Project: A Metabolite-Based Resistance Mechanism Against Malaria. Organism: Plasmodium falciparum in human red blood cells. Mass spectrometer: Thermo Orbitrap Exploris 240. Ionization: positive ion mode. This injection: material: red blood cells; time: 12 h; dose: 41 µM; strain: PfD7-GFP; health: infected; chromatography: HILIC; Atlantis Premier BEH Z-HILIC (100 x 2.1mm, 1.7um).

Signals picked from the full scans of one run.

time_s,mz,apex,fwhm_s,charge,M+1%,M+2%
511,896.7947,1.9e5,7,1,28,25
511,62.9879,1.3e5,6,-,-,-
511,799.8280,9.3e4,6,1,33,-
511,858.7846,8.8e4,4,-,-,-
511,446.8868,8.5e4,18,-,-,-
511,81.0308,6.9e4,11,-,-,-
512,158.9682,8.9e4,5,-,-,-
512,867.8157,8.0e4,4,1,83,-
512,166.0856,7.7e4,7,-,-,-
512,862.8004,7.6e4,7,-,-,-
513,833.8222,1.3e5,5,-,-,-
513,399.3073,8.0e4,12,-,-,-
513,804.8431,7.7e4,7,-,-,-
513,349.1825,6.7e4,13,-,-,-
514,242.9249,2.3e5,22,-,-,-
514,305.1564,1.7e5,14,-,-,-
514,83.0601,1.3e5,14,-,-,-
515,82.9447,6.1e5,4,-,-,-
515,144.1016,1.6e5,3,-,-,-
515,166.0859,7.9e4,21,-,-,-
515,378.8995,7.6e4,20,-,-,-
515,182.0896,7.1e4,18,-,-,-
516,261.1303,5.2e5,16,1,9,-
516,217.1042,4.6e5,19,1,9,-
516,173.0780,3.1e5,14,-,-,-
516,299.1822,9.0e4,20,-,-,-
517,349.8912,2.5e5,5,-,-,-
517,326.8760,1.7e5,4,-,-,-
517,417.8786,1.7e5,6,-,-,-
517,162.9066,1.6e5,4,-,-,-
517,320.8630,1.5e5,5,-,-,-
517,388.8504,1.4e5,4,-,-,-
517,250.0407,1.4e5,7,-,-,-
517,284.8135,1.2e5,4,-,-,-
517,470.8105,1.2e5,5,-,-,-
517,456.8376,1.1e5,6,-,-,-
517,273.1668,1.0e5,26,1,15,-
517,215.1249,9.2e4,19,-,-,-
517,524.8249,8.2e4,4,-,-,-
517,139.0475,7.5e4,10,-,-,-
517,553.8528,7.2e4,6,-,-,-
517,485.8657,6.7e4,6,-,-,-
518,494.8102,1.6e5,4,-,-,-
518,252.8758,1.2e5,6,-,-,-
518,184.8885,9.9e4,6,-,-,-
518,281.9038,8.5e4,6,-,-,-
518,303.8831,7.8e4,4,-,-,-
519,146.1649,4.0e5,19,1,8,-
519,144.1016,3.0e5,7,-,-,-
519,116.0703,2.4e5,12,-,-,-
521,143.1540,1.4e5,60,-,-,-
521,74.0949,1.0e5,8,-,-,-
521,74.0947,9.9e4,5,-,-,-
522,194.1172,4.6e5,62,-,-,-
523,305.1476,3.6e5,9,1,11,36
523,232.8962,8.7e4,15,-,-,-
524,261.1440,3.3e5,6,1,11,-
524,102.1275,2.2e5,19,-,-,-
525,184.1804,2.5e5,19,-,-,-
525,186.9806,1.4e5,17,-,-,-
526,113.1071,4.4e5,16,-,-,-
526,130.1588,3.4e5,19,-,-,-
526,144.1380,8.0e4,60,-,-,-
526,184.0899,7.2e4,12,-,-,-
527,274.0852,1.2e5,11,-,-,-
528,182.1648,1.9e5,17,-,-,-
528,69.0446,7.4e4,63,-,-,-
528,187.1073,6.9e4,8,-,-,-
529,115.1227,4.7e5,21,-,-,-
529,245.1063,3.3e5,11,-,-,-
529,97.0758,7.9e4,59,-,-,-
530,230.0954,5.6e5,8,1,10,5
530,118.0860,4.8e5,16,-,-,-
531,116.0703,2.1e5,6,-,-,-
531,117.1384,1.2e5,59,-,-,-
532,72.0806,3.1e5,26,-,-,-
532,278.1229,1.3e5,14,-,-,-
533,267.0882,1.0e5,6,-,-,-
533,253.1212,9.3e4,9,-,-,-
533,283.0620,8.3e4,7,-,-,-
534,118.0860,4.5e5,5,-,-,-
534,130.1588,3.2e5,6,-,-,-
534,133.0734,2.5e5,4,-,-,-
534,145.1696,8.9e4,60,-,-,-
534,113.1071,4.4e5,5,-,-,-
534,83.0601,1.8e5,28,-,-,-
534,172.0303,1.6e5,4,-,-,-
534,129.1020,1.5e5,44,-,-,-
535,176.0402,4.4e5,5,-,-,-
535,176.0290,1.8e5,12,-,-,-
535,86.0598,1.0e5,11,-,-,-
537,114.0659,3.0e5,27,-,-,-
537,247.1284,9.3e4,6,-,-,-
537,233.0782,7.3e4,45,-,-,-
538,88.0754,2.7e5,8,-,-,-
538,422.1051,1.5e5,6,1,19,-
538,162.1121,1.4e5,29,-,-,-
538,384.1493,1.2e5,9,1,19,-
538,277.1043,9.1e4,57,-,-,-
539,247.1396,3.3e5,11,-,-,-
539,406.1311,2.5e5,8,1,14,-
539,323.0834,1.0e5,10,-,-,-
540,133.0734,5.1e5,6,1,5,-
540,115.1227,4.1e5,8,-,-,-
540,64.0156,3.0e5,4,-,-,-
540,166.0859,7.4e4,37,-,-,-
541,249.1553,1.0e5,12,-,-,-
541,244.0276,8.9e4,14,-,-,-
541,91.0581,8.8e4,10,-,-,-
541,482.4042,6.7e4,59,-,-,-
542,136.0478,5.1e5,13,1,6,-
542,307.1095,4.7e5,11,1,8,-
542,438.1787,4.4e5,9,1,14,-
542,547.2659,2.6e5,7,1,18,-
542,192.0142,2.2e5,12,-,-,-
542,569.2477,1.3e5,9,1,21,-
542,432.1706,1.1e5,8,-,-,-
542,460.1605,9.7e4,9,-,-,-
542,264.1428,8.9e4,9,-,-,-
543,509.2465,3.0e5,12,1,21,-
543,172.0304,2.8e5,10,-,-,-
543,152.0217,1.9e5,13,1,7,-
543,329.0913,1.6e5,11,1,12,-
543,378.1773,1.5e5,13,-,-,-
543,616.1753,1.4e5,61,-,-,-
543,356.1955,1.1e5,10,1,20,-
543,132.0821,9.8e4,7,-,-,-
543,132.0811,8.6e4,6,-,-,-
543,531.2283,7.6e4,11,-,-,-
543,228.1954,7.3e4,56,-,-,-
543,134.0185,7.0e4,11,-,-,-
544,132.1014,4.3e5,9,-,-,-
544,132.0799,2.8e5,5,-,-,-
544,94.0618,1.9e5,10,-,-,-
544,400.1593,1.0e5,12,-,-,-
545,64.0156,3.3e5,35,-,-,-
545,494.8106,6.6e4,14,-,-,-
546,247.1082,4.7e5,8,1,9,5
546,114.0659,4.5e5,13,-,-,-
546,185.9830,2.0e5,62,-,-,-
547,139.1227,3.6e5,66,-,-,-
547,368.2191,1.2e5,13,1,22,11
547,118.0860,4.1e5,12,-,-,-
547,88.0754,2.5e5,33,-,-,-
547,114.0911,1.4e5,61,-,-,-
547,317.1449,8.4e4,7,-,-,-
549,130.1588,3.2e5,42,-,-,-
549,74.0977,1.2e5,4,-,-,-
550,113.1071,4.3e5,19,-,-,-
551,72.0806,2.9e5,18,-,-,-
551,102.0547,1.3e5,10,-,-,-
552,126.0217,1.6e5,7,-,-,-
552,169.9855,7.0e4,7,-,-,-
553,115.1227,4.7e5,9,-,-,-
553,129.0656,4.2e5,7,1,6,-
553,164.0291,2.6e5,10,-,-,-
553,124.0787,2.5e5,10,-,-,-
553,100.1118,1.7e5,64,-,-,-
553,180.0030,1.4e5,10,-,-,-
553,217.1291,1.1e5,11,1,11,-
555,156.1492,9.8e4,60,-,-,-
556,217.1179,7.3e4,13,-,-,-
558,114.0659,4.2e5,7,-,-,-
559,300.2011,1.1e5,59,-,-,-
560,199.1801,1.3e5,64,-,-,-
560,226.9511,1.1e5,17,-,-,-
560,206.1019,6.9e4,8,-,-,-
560,209.0951,6.7e4,8,-,-,-
561,305.1476,1.0e5,11,1,17,43
561,242.9250,7.2e4,18,-,-,-
562,114.0659,4.3e5,6,-,-,-
562,75.0932,6.6e4,59,-,-,-
563,116.1067,1.0e5,61,-,-,-
564,182.1648,2.2e5,44,-,-,-
564,385.1282,1.2e5,8,1,17,-
564,256.1751,1.1e5,58,-,-,-
565,115.1227,4.7e5,18,-,-,-
565,184.1804,2.7e5,44,-,-,-
565,240.1801,1.3e5,52,-,-,-
565,284.2062,1.3e5,55,-,-,-
566,113.1071,4.7e5,13,-,-,-
567,157.1332,1.0e5,59,-,-,-
568,375.3210,8.9e4,30,-,-,-
570,72.0806,2.8e5,21,-,-,-
570,102.1275,2.5e5,47,-,-,-
571,118.0860,4.4e5,20,-,-,-
571,103.1227,9.8e4,19,-,-,-
572,167.1539,1.6e5,69,-,-,-
572,74.0976,1.3e5,10,-,-,-
572,287.0802,7.2e4,57,-,-,-
572,247.1082,1.8e5,4,-,-,-
572,327.1293,1.2e5,11,-,-,-
572,374.3006,7.0e4,29,-,-,-
573,299.0432,5.1e5,5,-,-,-
574,537.1415,2.9e5,4,-,-,-
574,225.1264,1.3e5,54,-,-,-
574,172.1329,1.2e5,61,-,-,-
574,125.9860,6.7e4,23,-,-,-
575,298.1618,1.3e5,5,-,-,-
575,148.0424,8.5e4,4,-,-,-
